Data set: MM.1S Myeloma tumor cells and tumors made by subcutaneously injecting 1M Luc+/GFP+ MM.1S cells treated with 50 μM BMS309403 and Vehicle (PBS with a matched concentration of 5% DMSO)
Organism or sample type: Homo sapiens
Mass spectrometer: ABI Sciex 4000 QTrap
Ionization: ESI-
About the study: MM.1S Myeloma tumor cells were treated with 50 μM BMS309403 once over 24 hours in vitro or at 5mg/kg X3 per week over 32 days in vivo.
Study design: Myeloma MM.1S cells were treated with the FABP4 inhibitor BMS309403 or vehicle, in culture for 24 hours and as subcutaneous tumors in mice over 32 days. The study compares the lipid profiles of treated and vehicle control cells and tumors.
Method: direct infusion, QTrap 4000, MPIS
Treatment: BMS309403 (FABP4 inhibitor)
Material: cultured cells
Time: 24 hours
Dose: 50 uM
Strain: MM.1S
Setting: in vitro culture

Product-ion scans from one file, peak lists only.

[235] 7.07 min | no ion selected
(680.000 100); (634.400 67); (796.800 67); (801.800 67); (877.800 67); (538.200 33); (693.000 33); (696.800 33);
(754.400 33); (802.000 33); (816.000 33); (829.200 33); (840.200 33); (861.200 33); (862.000 33); (869.000 33);
(872.600 33); (877.000 33)

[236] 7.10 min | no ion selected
(816.600 100); (801.600 67); (465.400 33); (541.700 33); (750.800 33); (799.300 33); (816.400 33); (821.400 33);
(836.800 33); (842.600 33); (851.800 33); (860.400 33); (872.200 33); (873.200 33); (875.000 33); (876.000 33)

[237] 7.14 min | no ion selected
(421.600 100); (621.800 100); (680.800 100); (819.400 100); (845.000 100); (407.200 50); (421.400 50); (467.400 50);
(539.600 50); (600.600 50); (620.800 50); (639.600 50); (680.200 50); (681.200 50); (696.800 50); (697.800 50);
(710.600 50); (760.800 50)

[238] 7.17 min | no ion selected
(970.600 100); (839.200 80); (856.700 80); (870.800 80); (882.733 80); (906.800 80); (805.600 60); (885.600 60);
(980.600 60); (705.400 40); (778.733 40); (791.267 40); (853.400 40); (856.400 40); (857.000 40); (857.267 40);
(857.667 40); (860.800 40)

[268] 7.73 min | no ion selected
(401.600 100); (408.800 43); (534.600 25); (836.800 25); (819.200 21); (776.000 18); (747.686 14); (767.600 14);
(406.800 11); (582.400 11); (700.400 11); (719.400 11); (722.720 11); (724.600 11); (725.600 11); (727.800 11);
(734.600 11); (739.600 11)

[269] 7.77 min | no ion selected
(761.800 100); (570.200 80); (762.000 67); (818.729 60); (819.000 53); (739.600 47); (761.400 40); (762.600 40);
(737.400 33); (819.257 33); (820.000 33); (845.311 33); (739.000 27); (790.733 27); (791.000 27); (792.700 27);
(841.000 27); (848.000 27)

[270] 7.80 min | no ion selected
(592.000 100); (819.600 100); (434.000 67); (689.000 67); (696.800 67); (732.400 67); (750.000 67); (789.000 67);
(791.000 67); (807.000 67); (815.800 67); (610.600 33); (620.000 33); (624.200 33); (691.800 33); (710.400 33);
(777.200 33); (780.800 33)

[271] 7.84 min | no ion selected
(747.400 100); (751.600 100); (558.600 75); (721.400 75); (837.800 75); (843.200 75); (867.000 75); (870.000 75);
(889.600 75); (899.600 75); (515.733 50); (529.667 50); (635.000 50); (645.800 50); (657.000 50); (691.800 50);
(694.400 50); (708.200 50)

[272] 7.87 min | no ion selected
(557.800 100); (661.000 100); (679.000 100); (705.800 100); (805.400 100); (507.400 50); (513.200 50); (639.600 50);
(646.800 50); (702.000 50); (775.000 50); (817.600 50); (831.600 50); (840.400 50); (844.800 50)

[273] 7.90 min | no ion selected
(529.200 100); (686.400 67); (432.600 33); (502.000 33); (538.000 33); (544.000 33); (613.600 33); (668.600 33);
(681.400 33); (698.400 33); (721.000 33); (724.000 33); (766.600 33); (787.800 33); (799.400 33); (820.600 33);
(833.800 33); (836.200 33)

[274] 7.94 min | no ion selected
(744.800 100); (745.200 100); (506.400 75); (731.000 75); (751.200 75); (792.700 75); (464.400 50); (612.800 50);
(623.200 50); (624.200 50); (639.600 50); (738.600 50); (741.000 50); (745.000 50); (748.400 50); (748.667 50);
(767.000 50); (773.800 50)

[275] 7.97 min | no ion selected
(433.600 100); (495.400 100); (588.400 100); (418.200 50); (459.800 50); (464.200 50); (553.600 50); (575.400 50);
(580.200 50); (624.200 50); (624.600 50); (692.600 50); (718.800 50); (781.000 50); (786.800 50); (791.600 50);
(808.000 50); (820.000 50)
